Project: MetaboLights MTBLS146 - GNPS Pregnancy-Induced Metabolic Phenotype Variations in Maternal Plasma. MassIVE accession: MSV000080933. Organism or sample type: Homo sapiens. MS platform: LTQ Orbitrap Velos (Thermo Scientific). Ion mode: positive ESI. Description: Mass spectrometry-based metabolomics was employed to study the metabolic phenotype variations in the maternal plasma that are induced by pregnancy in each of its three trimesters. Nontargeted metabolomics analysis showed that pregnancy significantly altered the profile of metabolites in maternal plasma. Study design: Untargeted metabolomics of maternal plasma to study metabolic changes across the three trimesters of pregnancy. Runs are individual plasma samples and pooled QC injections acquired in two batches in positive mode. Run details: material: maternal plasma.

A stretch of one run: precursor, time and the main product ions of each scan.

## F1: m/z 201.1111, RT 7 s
LARGE: 129.0771 183.1074
MEDIUM: 111.1023
SMALL: 147.1110 155.0659 157.0543 165.2144 169.1096 173.1225

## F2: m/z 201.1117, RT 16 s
LARGE: 129.0899 183.1017
MEDIUM: 111.0933
SMALL: 101.0956 147.0542 155.0331 157.0175 165.1061 169.0156 173.0683

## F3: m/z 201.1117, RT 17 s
LARGE: 129.0529 183.0823
MEDIUM: 111.1005
SMALL: 101.1021 147.1246 155.0705 157.0193 165.1123 169.0070 173.0504

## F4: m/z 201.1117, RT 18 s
LARGE: 129.0830 183.1126
MEDIUM: 111.0733 168.9976
SMALL: 101.1033 147.0885 153.1308 155.1332 157.0686 165.0711 173.0362

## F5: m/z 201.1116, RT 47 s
LARGE: 129.1020 183.1292
MEDIUM: 111.1147
SMALL: 147.0818 153.1791 155.0376 157.0292 165.1000 169.0123 173.0685

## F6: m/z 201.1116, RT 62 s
LARGE: 129.1002 183.1188
MEDIUM: 111.1063
SMALL: 101.1201 155.0185 157.0519 165.1143 169.0678 173.1035

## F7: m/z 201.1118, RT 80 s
LARGE: 129.1006 183.0984
MEDIUM: 111.0971
SMALL: 101.1281 147.1071 153.1174 155.0205 156.9959 165.1842 169.0182 173.1472

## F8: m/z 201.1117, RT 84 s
LARGE: 129.0728 183.0907
MEDIUM: 111.1101
SMALL: 101.0752 147.0746 153.0981 155.1048 156.9863 165.1187 168.9983 173.0381

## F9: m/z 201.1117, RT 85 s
LARGE: 129.0899 183.1294
MEDIUM: 111.0973
SMALL: 147.0939 155.1345 157.0263 165.1548 169.0230 173.0700

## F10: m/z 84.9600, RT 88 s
LARGE: 57.1126
MEDIUM: 67.0632 73.0241
SMALL: 59.0968 75.1578

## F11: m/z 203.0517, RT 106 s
LARGE: 143.0784
MEDIUM: 83.0698
SMALL: 81.0255 112.1542 157.1006 159.1872 165.1731 185.0404

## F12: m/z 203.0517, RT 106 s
LARGE: 143.0435
SMALL: 81.0023 83.0284 113.0328 185.0770

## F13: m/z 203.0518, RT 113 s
LARGE: 143.0833 185.0184
MEDIUM: 175.1559
SMALL: 113.1222 121.0834 130.1436 146.0832 159.0690

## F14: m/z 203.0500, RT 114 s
LARGE: 143.1718
MEDIUM: 171.1669 184.9810
SMALL: 83.0625 88.0845 113.1389 116.0882

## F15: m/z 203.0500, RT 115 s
LARGE: 143.0135 185.0895
SMALL: 63.0520 113.0753 159.0985 172.9696

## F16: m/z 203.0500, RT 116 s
LARGE: 143.0226 185.1668
SMALL: 83.1108 146.0544 158.0623 159.9735 171.0605 175.0944

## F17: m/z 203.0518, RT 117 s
LARGE: 143.1763
MEDIUM: 83.0809 185.0756
SMALL: 113.0720 121.0625 131.1215 134.0100 146.1053 158.1790 159.1118 160.1336 173.2005 175.2183

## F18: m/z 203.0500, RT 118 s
LARGE: 143.1179 158.1850 185.1399
SMALL: 70.0129 82.9444 131.9653 156.1125 157.1666 172.0339 173.0151 175.0318 186.0670

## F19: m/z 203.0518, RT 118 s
LARGE: 116.0820 158.0605 172.0168
MEDIUM: 133.1559 143.0302 185.0908
SMALL: 71.0492 113.1160 175.2074 188.1468

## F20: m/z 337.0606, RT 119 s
LARGE: 203.0807 204.0263 217.0976 247.0890 279.1244
MEDIUM: 175.0792 233.0755
SMALL: 132.0448 138.0856 146.0382 160.0748 178.0304 221.0867 235.1211 275.1637 277.1220 291.1139 293.1252

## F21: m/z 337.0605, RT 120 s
LARGE: 203.1157 204.0075 217.0872 247.1164 279.1172
MEDIUM: 175.0695 233.0955
SMALL: 132.0661 138.1033 146.0799 160.0787 178.0375 221.0911 235.0992 275.1206 278.2775 291.1299 293.1389

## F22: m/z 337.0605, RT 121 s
LARGE: 203.0620 203.9974 217.0660 247.0883 279.0934
MEDIUM: 175.0773 233.0894
SMALL: 132.1025 138.0927 146.0298 204.9941 213.0981 221.0618 235.0860 275.1201 278.1409 291.0980 293.1198

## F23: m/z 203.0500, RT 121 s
LARGE: 158.1321 172.0980
MEDIUM: 100.1173 115.1516 116.1376 133.1672 143.1218 185.1450
SMALL: 126.1286 159.0228 175.2184 186.1828

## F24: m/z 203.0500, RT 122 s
LARGE: 100.1183 172.1443
MEDIUM: 115.0629 116.0783 143.0638 185.0855
SMALL: 83.0129 126.1119 160.0708 186.2159

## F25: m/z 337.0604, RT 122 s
LARGE: 203.0340 203.9961 217.0638 247.0751 279.1081
MEDIUM: 175.0508 233.0646
SMALL: 132.0224 138.0748 145.9703 160.0379 178.0738 221.1008 235.0746 248.0932 275.1377 291.1131 293.1236

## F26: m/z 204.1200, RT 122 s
LARGE: 85.0759 145.0927
SMALL: 144.1425

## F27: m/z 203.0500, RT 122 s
LARGE: 172.1143 185.1142
MEDIUM: 100.1294 116.1488 125.1274 133.1494 143.0251 158.1439
SMALL: 70.0343 105.0522 118.1399 128.1579 129.0759 143.9841 159.1233 186.0856

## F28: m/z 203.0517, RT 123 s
LARGE: 143.0310 158.1432 185.1018
MEDIUM: 115.1177 116.1326 133.1784
SMALL: 72.0607 81.0484 82.9824 113.0799 119.0335 125.0842 139.0672 145.9133 175.0578 186.0434

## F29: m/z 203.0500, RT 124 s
LARGE: 143.0745 172.1551 185.0413
MEDIUM: 126.1665
SMALL: 80.9743 83.0509 113.0393 115.1353 118.0697 141.1796 142.0805 143.9527

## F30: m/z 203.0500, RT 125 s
LARGE: 143.0283 172.2217 185.1357
MEDIUM: 88.1121 116.0954 132.9886 147.1138
SMALL: 71.0766 72.0779 80.9514 83.0812 96.0072 112.0713 113.0370 120.1510 126.0836 159.1294 159.9633

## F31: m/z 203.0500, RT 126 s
LARGE: 143.0470 158.2003 172.1159 185.0438
MEDIUM: 100.1288 116.1246 125.1569 133.1324 175.0669
SMALL: 70.0904 71.0262 88.1025 113.1298 126.0969 159.1479 172.8058 186.1347

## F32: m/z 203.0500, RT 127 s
LARGE: 116.1345 143.1180 172.0854 185.1136
MEDIUM: 158.1703
SMALL: 71.0579 83.0966 106.0692 113.1096 126.1584 128.9809 130.1608 146.1719 148.0504 167.1132 175.0718 188.0677

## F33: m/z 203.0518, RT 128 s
LARGE: 115.8529 143.1320 158.2007 185.1335
MEDIUM: 83.0483 100.1006 172.1718
SMALL: 70.0278 105.0366 144.0928 150.0299 175.1033

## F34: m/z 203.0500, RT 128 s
LARGE: 143.0430 158.1916 172.1874
MEDIUM: 186.2213
SMALL: 82.1080 113.0679 146.0861 170.0767 188.1290

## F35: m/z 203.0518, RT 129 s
LARGE: 143.0969 158.1373 172.1635 185.0778
MEDIUM: 115.1390
SMALL: 72.1054 83.0639 90.0996 127.1300 131.1392 132.1773 170.1440 173.1139 175.0361 186.1703

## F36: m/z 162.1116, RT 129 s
LARGE: 60.1091 103.1174
MEDIUM: 102.1814
SMALL: 85.1956

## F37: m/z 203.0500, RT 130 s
LARGE: 143.1245 172.2238 185.1900
MEDIUM: 100.0814 133.1059 158.1648
SMALL: 86.0907 114.1341 115.1517 126.1674 129.0405 150.0016 155.1340 175.0914 183.9934 186.0798

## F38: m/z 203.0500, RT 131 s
LARGE: 143.0837 172.1872 185.1551
MEDIUM: 116.1328 126.1306 133.1751 186.1793
SMALL: 83.0616 112.1411 113.1400 129.0570 130.1700 160.0482 161.1941 174.0518 175.1590 184.0867

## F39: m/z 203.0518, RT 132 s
LARGE: 143.0687 172.1055 185.1328
MEDIUM: 116.1372 125.1364 126.1143 158.0713 175.1786
SMALL: 63.0448 70.0840 113.0588 115.0287 121.1043 145.8554 160.0819 165.0374 167.0776 186.1395

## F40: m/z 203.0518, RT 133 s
LARGE: 116.1403 143.1797 172.1176 185.1996
MEDIUM: 175.1381 186.0960
SMALL: 81.0516 97.0785 102.9971 113.1220 118.0167 121.0939 147.1659 150.0611 160.1348 187.9799

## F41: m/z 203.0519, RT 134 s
LARGE: 143.1096 158.1657 172.2037 185.1703
MEDIUM: 115.1577 126.1455 133.1531 159.0757 160.1433
SMALL: 82.9343 144.1756 146.1289 149.1084 157.1000 161.1092 171.1550 175.0592 186.1264

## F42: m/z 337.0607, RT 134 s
LARGE: 203.1173 204.0533 217.1002 247.1412 279.1352
MEDIUM: 175.1004 233.0946
SMALL: 132.0638 138.1099 146.0923 178.0935 213.0792 221.1303 235.1142 275.1466 291.1297 293.2101 319.1447

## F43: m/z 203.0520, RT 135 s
LARGE: 100.1289 143.1366 185.1718
MEDIUM: 125.1266 126.1663 158.1175 172.1341
SMALL: 86.0205 113.1239 114.0853 121.1584 129.0948 153.8457 159.1694 160.1946 171.1052 175.0990 186.1048

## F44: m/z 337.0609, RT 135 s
LARGE: 203.0883 204.0138 217.0833 247.1172 279.1254
MEDIUM: 175.0956 233.0974
SMALL: 132.0366 138.0662 146.0296 160.0594 178.0247 213.0519 221.0602 275.0731 291.1220 293.1447 319.1189

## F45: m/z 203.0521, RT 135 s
LARGE: 100.0677 158.1703 172.0722 185.1121
MEDIUM: 116.0483 133.1574 143.1834 157.1865 160.1667
SMALL: 113.1027 119.1141 132.0449 139.0605 147.1429 150.1342 161.1515 175.1458 186.1342

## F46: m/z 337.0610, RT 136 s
LARGE: 203.1196 204.0394 217.1006 247.1430 279.1313
MEDIUM: 175.1111 233.1137
SMALL: 132.0807 138.1436 146.0665 160.0854 178.0471 213.1158 221.0965 235.1187 275.1394 291.1442 293.1534

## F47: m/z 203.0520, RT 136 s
LARGE: 100.0975 116.1546 143.0616 158.1337 172.0996 185.0663
MEDIUM: 70.0762 133.1572 160.2012 186.2044
SMALL: 114.1388 131.0949 144.1419 147.1182 157.1248 161.1328 167.1580 175.1810

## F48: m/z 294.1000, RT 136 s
LARGE: 160.1347 161.1045
MEDIUM: 132.1464
SMALL: 133.1249 247.1268 248.1357

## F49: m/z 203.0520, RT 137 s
LARGE: 185.1490
MEDIUM: 100.1056 116.0555 125.0825 126.1105 142.9685 158.1519 160.1257 172.1022
SMALL: 115.0496 133.1136 145.9724 149.1693 157.2050 159.1662 172.8614 175.0601 186.1586

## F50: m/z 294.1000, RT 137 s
LARGE: 160.0839 161.0634
MEDIUM: 132.0912
SMALL: 133.0613 247.1296 248.1478

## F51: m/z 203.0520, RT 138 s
LARGE: 185.1912
MEDIUM: 143.1140 158.1634 160.1308 172.2071
SMALL: 72.1066 118.0118 123.1484 131.1052 144.1141 157.1602 159.1785 161.0577 172.9964 175.1716 176.2191 186.1782 188.1580

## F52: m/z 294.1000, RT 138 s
LARGE: 160.1007 161.0847
MEDIUM: 132.1119
SMALL: 133.1228 247.1118 248.1485

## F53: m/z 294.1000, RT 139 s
LARGE: 160.0606 161.0338
MEDIUM: 132.0664
SMALL: 133.0608 247.0976 248.1141

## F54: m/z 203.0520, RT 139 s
LARGE: 100.0624 143.1496 185.1267
MEDIUM: 116.1310 118.1166 125.1016 126.1001 133.1191 158.1234 160.0991 172.1191 175.1639
SMALL: 114.1496 115.1476 131.1194 157.0859 174.0743 186.1104

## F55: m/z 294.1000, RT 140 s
LARGE: 160.0490 161.0712
MEDIUM: 132.1045
SMALL: 133.0908 247.1205 248.1782

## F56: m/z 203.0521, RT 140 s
LARGE: 100.1357 185.0627
MEDIUM: 114.0667 133.1140 143.0204 160.0569 172.0266 175.1402
SMALL: 87.9772 116.0857 129.0821 130.1430 147.1199 157.1110 158.0971 159.0900 171.1162 186.1338

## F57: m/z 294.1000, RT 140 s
LARGE: 160.0978 161.0575
MEDIUM: 132.0858
SMALL: 133.0972 247.1375 248.1461

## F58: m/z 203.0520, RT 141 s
LARGE: 100.1161 160.0905 185.1578
MEDIUM: 114.1483 116.1278 125.1311 143.1171 150.1112 158.1781 159.0834 172.0809 174.9423 186.1790
SMALL: 119.1535 130.1466 133.1409 144.1272 157.0722

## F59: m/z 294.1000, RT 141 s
LARGE: 160.0700
MEDIUM: 132.0597 161.0584
SMALL: 133.0554 247.1127 248.1249

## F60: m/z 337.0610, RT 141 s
LARGE: 203.1251 204.0385 217.1140 247.1394 279.1709
MEDIUM: 175.1165 233.1352
SMALL: 132.1022 138.1185 146.0608 160.1062 178.1001 221.1214 235.1589 275.1639 291.1549 293.1791 319.2044
